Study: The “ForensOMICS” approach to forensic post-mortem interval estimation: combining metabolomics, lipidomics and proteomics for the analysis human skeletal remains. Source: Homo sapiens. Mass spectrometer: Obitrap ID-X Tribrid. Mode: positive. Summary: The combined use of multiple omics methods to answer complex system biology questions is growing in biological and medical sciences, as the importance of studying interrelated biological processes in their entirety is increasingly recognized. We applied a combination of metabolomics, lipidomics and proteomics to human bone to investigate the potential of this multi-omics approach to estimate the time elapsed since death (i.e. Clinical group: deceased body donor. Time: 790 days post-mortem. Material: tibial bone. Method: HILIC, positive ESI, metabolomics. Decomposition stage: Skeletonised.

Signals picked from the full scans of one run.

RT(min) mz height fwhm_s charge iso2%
9.99 537.6747 7.4e4 2 3 -
9.99 542.2918 7.3e4 3 - -
9.99 460.3108 7.1e4 2 - -
9.99 582.2869 7.0e4 2 - -
9.99 423.2744 6.9e4 3 - -
9.99 581.2551 6.8e4 5 - -
9.99 315.1767 6.7e4 4 - -
9.99 181.4624 6.6e4 3 - -
9.99 383.2400 6.5e4 3 - -
9.99 265.1559 6.4e4 2 - -
9.99 792.5612 6.4e4 4 - -
9.99 304.2991 6.2e4 4 - -
9.99 800.0564 6.2e4 3 - -
9.99 558.2867 6.1e4 5 - -
9.99 712.5067 5.9e4 2 - -
9.99 433.2829 5.8e4 12 - -
9.99 613.3304 5.7e4 3 - -
9.99 752.3933 5.6e4 5 1 -
9.99 302.1704 5.5e4 2 - -
9.99 504.3371 5.5e4 3 - -
9.99 821.5684 5.2e4 6 - -
9.99 261.1301 5.2e4 12 - -
9.99 189.0864 5.1e4 4 - -
9.99 524.2819 5.0e4 2 - -
9.99 709.4438 5.0e4 4 - -
9.99 592.7532 4.9e4 5 - -
9.99 493.9837 4.8e4 12 - -
9.99 728.5865 4.6e4 3 - -
9.99 487.2500 4.6e4 4 - -
9.99 469.3599 4.6e4 5 - -
10.00 386.2032 8.5e4 5 - -
10.00 564.2737 8.4e4 4 - -
10.00 484.2029 6.8e4 3 - -
10.00 577.2695 4.7e4 5 - -
10.01 520.2475 8.5e4 4 - -
10.01 394.1691 8.1e4 5 - -
10.01 345.1763 6.7e4 5 - -
10.01 644.3117 5.8e4 4 - -
10.01 547.2593 5.1e4 4 - -
10.02 531.2525 1.6e5 5 - -
10.02 343.2082 1.1e5 5 - -
10.02 506.2328 7.0e4 4 - -
10.02 352.1586 6.7e4 5 - -
10.02 443.2243 6.3e4 7 - -
10.02 617.3002 5.9e4 9 - -
10.02 514.2608 4.6e4 4 - -
10.02 715.3479 4.6e4 4 - -
10.03 509.2707 1.2e5 6 - -
10.05 435.1956 1.4e5 5 1 -
10.05 413.2139 1.4e5 4 1 -
10.05 269.1213 9.6e4 6 - -
10.05 239.1108 6.9e4 5 - -
10.05 483.2554 4.7e4 5 - -
10.06 126.0545 3.4e5 15 - -
10.06 478.2376 9.2e4 4 - -
10.06 323.1317 9.0e4 4 - -
10.06 370.2082 8.2e4 4 - -
10.06 454.2290 8.1e4 10 - -
10.06 689.3323 7.3e4 4 1 -
10.06 301.2338 7.2e4 6 - -
10.06 505.2377 5.9e4 4 - -
10.06 632.3119 5.7e4 3 - -
10.06 560.2790 5.6e4 6 - -
10.06 642.3262 5.3e4 4 2 -
10.06 592.4177 4.9e4 4 - -
10.06 607.4278 4.7e4 11 - -
10.07 511.2499 8.6e4 5 1 -
10.07 456.2561 6.2e4 5 - -
10.07 274.1390 4.9e4 5 - -
10.07 584.3025 4.8e4 11 - -
10.08 295.1369 1.3e5 7 - -
10.08 173.4600 6.0e4 4 - -
10.09 246.1441 1.7e5 4 1 -
10.09 132.0651 7.0e4 10 - -
10.10 485.2348 5.7e4 5 - -
10.10 443.3084 4.8e4 4 - -
10.11 384.2717 1.3e5 5 1 -
10.11 322.1478 6.6e4 4 - -
10.11 464.2224 5.8e4 3 - -
10.11 494.2324 5.4e4 5 - -
10.11 423.1959 5.0e4 4 - -
10.11 455.3084 4.9e4 5 - -
10.12 499.2503 8.5e4 7 1 -
10.12 314.0839 5.0e4 4 - -
10.13 274.0913 7.5e4 4 - -
10.14 402.1978 1.1e5 5 1 -
10.15 230.1969 1.3e5 4 1 -
10.15 296.1321 1.1e5 5 - -
10.15 266.1104 7.9e4 6 - -
10.15 773.3846 7.2e4 5 1 -
10.15 561.2744 5.9e4 4 - -
10.16 244.1285 2.8e5 6 1 -
10.16 392.1902 1.1e5 5 - -
10.16 203.0397 1.0e5 5 - -
10.17 414.1977 1.6e5 5 1 -
10.18 325.9799 5.1e4 4 - -
10.19 189.1341 2.1e5 4 - -
10.20 352.1585 1.8e5 4 1 -
10.20 393.1855 1.3e5 4 1 -
10.20 475.2265 1.3e5 5 - -
10.20 526.2605 1.2e5 5 - -
10.20 510.2659 8.5e4 8 1 -
10.20 412.2186 8.3e4 5 - -
10.20 453.2449 7.9e4 6 - -
10.20 358.2556 7.8e4 4 - -
10.20 434.2002 6.1e4 3 - -
10.20 532.2477 6.0e4 6 1 -
10.20 520.2479 5.6e4 7 - -
10.20 330.1762 5.6e4 5 - -
10.20 544.2476 5.5e4 5 - -
10.20 476.2239 4.6e4 3 - -
10.21 422.2005 5.3e4 5 - -
10.23 118.0859 2.6e5 6 - -
10.23 116.0702 1.1e5 9 - -
10.24 217.0553 7.9e4 4 - -
10.25 341.1248 1.3e5 5 - -
10.25 546.2632 5.8e4 8 - -
10.25 259.1394 5.8e4 4 - -
10.25 592.2809 5.7e4 5 - -
10.25 285.0426 5.3e4 4 - -
10.25 366.1745 5.3e4 5 - -
10.25 591.2848 4.6e4 6 - -
10.26 747.5317 2.2e5 6 - -
10.26 755.5292 9.0e4 3 - -
10.26 597.2978 7.8e4 3 - -
10.26 690.4932 6.8e4 3 - -
10.26 457.2398 6.3e4 8 - -
10.26 537.6748 6.2e4 5 - -
10.26 244.0842 6.1e4 3 - -
10.26 452.2221 6.0e4 4 - -
10.26 718.3473 5.8e4 3 - -
10.26 643.9058 5.6e4 2 - -
10.26 540.2771 4.9e4 2 - -
10.26 569.3044 4.8e4 5 - -
10.26 380.2401 4.7e4 4 - -
10.28 495.7949 4.9e4 8 2 -
10.29 260.1234 6.2e4 5 - -
10.30 343.2082 8.6e4 5 - -
10.30 539.2813 5.6e4 5 - -
10.30 485.2347 4.6e4 4 - -
10.31 286.1390 3.2e5 10 1 -
10.31 228.1812 2.7e5 4 1 -
10.31 463.2270 1.5e5 4 1 -
10.31 441.2449 1.1e5 4 1 -
10.31 357.1763 7.6e4 7 - -
10.31 358.2556 6.1e4 5 - -
10.31 760.3693 6.0e4 3 - -
10.31 308.1209 5.6e4 9 - -
10.31 443.2243 5.6e4 4 - -
10.31 582.2866 5.4e4 7 1 -
10.31 435.1957 4.9e4 5 - -
10.32 147.0760 6.1e4 5 - -
10.32 191.0398 5.7e4 4 - -
10.32 442.2289 4.9e4 5 - -
10.33 383.1923 1.9e5 10 - -
10.33 281.1213 1.8e5 5 1 -
10.33 300.1658 8.8e4 4 - -
10.33 274.1390 5.2e4 6 - -
10.35 126.0545 3.2e5 11 - -
10.35 506.2323 7.9e4 7 - -
10.35 244.1285 6.5e4 4 - -
10.36 449.2111 5.3e4 7 - -
10.37 366.1746 5.7e4 4 - -
10.39 546.2635 1.2e5 5 1 -
10.39 532.2481 9.0e4 5 1 -
10.39 535.2589 6.8e4 5 1 -
10.39 510.2661 6.1e4 5 - -
10.39 512.3292 6.0e4 11 - -
10.39 414.2457 5.4e4 5 - -
10.39 524.2816 4.8e4 5 - -
10.39 317.1925 4.6e4 7 - -
10.40 393.1857 9.9e4 4 - -
10.42 576.2737 4.6e4 3 - -
10.43 285.1550 3.3e5 4 1 -
10.43 125.9858 2.4e5 45 - -
10.43 307.1369 2.0e5 5 - -
10.43 287.2183 1.8e5 6 - -
10.43 511.2500 1.7e5 6 1 -
10.43 382.2560 1.4e5 4 - -
10.43 173.4622 1.2e5 2 - -
10.43 734.0182 1.0e5 2 - -
10.43 437.2115 1.0e5 5 - -
10.43 652.4101 9.4e4 16 - -
10.43 527.9033 9.2e4 6 - -
10.43 415.2297 8.6e4 6 - -
10.43 485.2346 8.5e4 4 - -
10.43 372.1874 6.5e4 3 - -
10.43 643.4047 6.4e4 10 - -
10.43 533.7166 5.9e4 10 - -
10.43 441.2939 5.7e4 6 - -
10.43 416.2850 5.3e4 13 - -
10.43 425.2618 5.2e4 4 - -
10.43 668.4807 4.8e4 6 - -
10.43 476.2220 4.7e4 3 - -
10.43 666.3563 4.7e4 4 - -
10.43 467.2214 4.6e4 5 - -
10.46 200.1752 1.1e5 5 - -
10.46 156.1491 5.4e4 5 - -
10.47 189.0865 1.7e5 4 - -
10.47 225.0952 1.4e5 4 - -
10.47 663.3172 6.4e4 4 - -
10.47 358.2558 5.6e4 4 - -
10.50 255.1057 6.0e4 6 - -
10.50 260.1234 4.8e4 4 - -
10.50 184.0687 4.6e4 3 - -
10.53 356.1924 1.4e5 5 1 -
10.53 378.1747 1.3e5 5 - -
10.53 388.1827 5.5e4 5 - -
10.54 281.1214 6.8e4 5 - -
10.54 259.1394 6.0e4 6 - -
10.54 173.4617 5.3e4 3 - -
10.54 369.2244 4.6e4 6 - -
10.55 414.2821 5.8e4 5 - -
10.58 118.0859 2.8e5 12 - -
10.58 501.2450 1.1e5 4 1 -
10.60 317.1925 1.2e5 5 1 -
10.61 510.2665 8.8e4 7 1 -
10.61 379.1701 5.4e4 4 - -
10.62 303.8830 1.2e5 2 - -
10.63 286.1391 7.2e4 7 - -
10.64 283.1871 2.3e5 5 1 -
10.64 211.0796 6.0e4 4 - -
10.66 398.2032 8.2e4 5 1 -
10.66 258.1094 6.8e4 4 - -
10.67 281.1214 1.2e5 5 1 -
10.67 357.1763 8.6e4 8 - -
10.67 203.1021 6.7e4 5 - -
10.67 484.3237 5.9e4 4 - -
10.67 506.3055 5.2e4 4 - -
10.70 125.9858 2.4e5 4 - -
10.70 453.2926 9.2e4 4 1 -
10.70 344.2400 7.7e4 9 - -
10.71 173.4622 7.8e4 4 - -
10.72 342.1766 9.3e4 5 - -
10.73 154.1334 2.0e5 4 - -
10.73 220.1050 1.5e5 4 - -
10.73 439.2293 6.9e4 9 1 -
10.73 439.2767 6.5e4 4 - -
10.73 173.4599 5.5e4 5 - -
10.73 260.1233 4.6e4 7 - -
10.74 301.1498 4.6e4 9 - -
10.75 471.7946 3.2e5 2 - -
10.75 303.8828 1.6e5 2 - -
10.75 435.1955 5.3e4 6 - -
10.75 427.2768 5.0e4 5 - -
10.76 345.2239 7.3e4 6 - -
10.78 485.2346 6.3e4 5 - -
10.80 112.0865 6.7e4 6 - -
10.80 146.9799 1.4e5 74 - -
10.80 440.2133 4.7e4 10 - -
10.80 425.2869 4.6e4 3 - -
10.81 356.2399 1.1e5 6 1 -
10.81 379.2087 1.0e5 5 1 -
10.83 188.1752 6.7e4 6 - -
10.84 558.2655 1.3e5 5 1 -
10.84 630.3448 5.1e4 5 2 -
10.84 344.2399 4.6e4 5 - -
10.86 202.1656 3.0e5 4 1 -
10.90 125.9858 3.0e5 9 - -
10.90 118.0858 2.7e5 13 - -
10.90 257.1964 1.1e5 5 1 -
10.90 279.1785 6.4e4 5 - -
10.90 121.9658 6.4e4 50 - -
10.91 401.2613 5.5e4 7 - -
10.91 152.9467 5.3e4 138 - -
10.92 391.2190 5.6e4 3 2 -
10.93 568.2710 5.2e4 7 1 -
10.93 350.2157 5.0e4 7 - -
10.94 343.1605 6.9e4 5 - -
10.94 413.2615 4.6e4 5 - -
10.95 338.1426 1.0e5 4 - -
10.95 173.4596 7.7e4 3 - -
10.95 510.3136 6.5e4 5 - -
10.95 414.1978 5.4e4 6 - -
10.98 285.2025 1.7e5 4 1 -
10.98 259.1869 1.0e5 5 - -
10.98 131.1287 1.0e5 5 - -
10.98 257.1713 6.3e4 10 - -
10.98 581.8185 5.8e4 3 2 -
11.00 356.2399 1.3e5 4 1 -
11.00 174.1596 5.3e4 4 - -
11.02 494.8107 8.8e4 2 - -
11.02 471.7949 5.7e4 2 - -
11.04 173.4604 7.1e4 2 - -
11.04 186.1344 5.5e4 6 - -
11.06 218.2220 5.4e4 5 - -
11.07 220.1498 8.4e4 7 - -
11.12 130.1586 3.2e5 38 - -
11.12 125.9858 2.7e5 9 - -
11.12 288.9212 2.0e5 101 - -
11.12 328.2327 1.2e5 7 1 -
11.12 273.2025 5.2e4 5 - -
11.12 350.2155 4.8e4 4 - -
11.12 229.4814 4.6e4 5 3 -
11.15 118.0858 2.8e5 16 - -
11.16 342.2243 8.8e4 5 - -
11.17 367.1209 1.6e5 4 1 -
11.17 413.2617 5.5e4 7 1 -
11.19 427.0753 4.7e4 5 - -
11.21 259.1870 2.5e5 7 1 -
11.21 365.1053 1.0e5 5 - -
11.21 433.0923 6.6e4 5 1 -
11.21 577.7428 5.2e4 5 - -
11.21 370.2445 4.8e4 4 - -
11.23 118.0859 3.0e5 6 - -
11.23 696.4363 9.0e4 6 - -
11.23 330.2241 8.7e4 5 - -
11.23 505.8902 5.5e4 4 - -
11.23 504.3374 5.0e4 14 - -
11.23 331.2083 4.9e4 5 - -
11.24 361.2086 4.8e4 3 2 -
11.27 271.1872 6.3e4 5 - -
11.29 494.8110 1.8e5 2 1 -
11.29 471.7950 9.8e4 3 - -
11.30 118.0859 2.8e5 3 - -
11.30 301.1976 7.2e4 5 - -
11.30 303.8831 6.3e4 8 - -
11.31 231.1810 5.8e4 7 - -
11.34 125.9859 3.0e5 12 - -
11.37 220.9339 1.1e5 133 - -
11.37 121.9658 6.8e4 63 - -
11.38 316.2087 5.4e4 5 - -
11.38 160.1441 5.0e4 6 - -
11.41 660.4833 5.0e4 21 - -
11.42 118.0859 3.6e5 7 - -
11.42 130.1587 3.6e5 32 - -
11.42 125.9859 3.2e5 15 - -
11.42 792.0606 7.8e4 6 - -
11.42 389.7198 5.3e4 5 - -
11.61 282.9044 4.6e4 79 - -
11.65 731.4570 5.3e4 5 - -
11.65 709.4437 4.6e4 6 - -
11.71 471.7948 1.4e5 8 1 -
11.71 453.7846 4.7e4 4 - -
11.72 494.8108 2.3e5 8 - -
11.72 492.8158 4.7e4 8 - -
11.82 203.2306 5.5e4 6 - -
11.84 470.8110 7.0e4 3 - -
11.84 453.7845 6.6e4 2 - -
11.84 186.9805 4.6e4 12 - -
11.92 174.1345 1.9e5 4 - -
12.08 130.1586 3.3e5 28 - -
12.08 118.0859 3.2e5 32 - -
12.14 121.9658 6.3e4 15 - -
12.18 184.9850 1.1e5 40 - -
12.18 423.2746 4.8e4 11 - -
12.19 139.9875 6.3e4 34 - -
12.20 284.2060 6.0e4 43 - -
12.30 471.7945 2.3e5 3 1 -
12.30 470.8107 8.6e4 4 - -
12.30 570.7105 7.1e4 2 - -
12.30 492.8156 6.3e4 3 - -
12.30 489.8049 6.2e4 2 - -
12.30 512.8205 4.8e4 3 - -
12.41 494.8109 2.4e5 3 - -
12.41 303.8828 1.5e5 7 - -
12.41 471.7948 1.4e5 3 - -
12.41 470.8108 7.1e4 4 - -
12.41 343.8745 6.2e4 58 - -
12.41 453.7847 5.9e4 2 - -
12.41 143.9585 5.5e4 13 - -
12.41 570.7110 5.0e4 5 - -
12.41 275.8871 5.0e4 13 - -
12.41 316.9133 4.7e4 4 - -
12.48 164.9200 6.7e4 18 - -
12.52 226.8903 4.6e4 17 - -
12.53 287.8601 6.1e4 14 - -
12.59 386.8290 7.7e4 12 - -
12.60 292.9412 7.3e4 12 - -
12.60 252.9764 6.6e4 6 - -
12.60 283.9058 6.4e4 11 - -
12.60 403.8553 5.5e4 10 - -
12.60 486.8577 5.4e4 9 - -
12.61 381.8737 1.8e5 8 - -
12.61 366.9092 1.1e5 9 - -
12.61 501.8224 6.5e4 8 - -
12.61 496.8670 6.2e4 6 - -
12.61 248.0210 5.9e4 5 - -
12.61 481.9024 5.2e4 7 - -
12.63 367.9708 4.7e4 6 - -
12.64 118.0859 3.1e5 75 - -
12.64 195.9581 5.1e4 24 - -
12.66 371.8645 7.4e4 14 - -
12.68 142.9381 1.4e5 21 - -
12.71 262.8870 1.2e5 20 - -
12.71 297.8966 5.9e4 22 - -
12.71 376.8198 5.4e4 14 - -
12.76 287.8601 5.5e4 18 - -
12.83 164.9200 6.9e4 14 - -
12.83 226.8903 4.6e4 12 - -
12.86 372.2589 7.6e4 14 - -
12.95 110.0083 3.3e5 12 1 14
12.95 202.9966 1.0e5 13 - -
12.95 152.0355 6.6e4 10 - -
12.95 239.9659 5.2e4 14 - -
12.95 111.0091 4.6e4 10 - -
12.97 128.0189 3.0e5 11 1 17
13.07 121.9658 8.4e4 93 - -
13.11 130.1586 3.3e5 106 - -
13.13 240.1798 5.8e4 30 - -
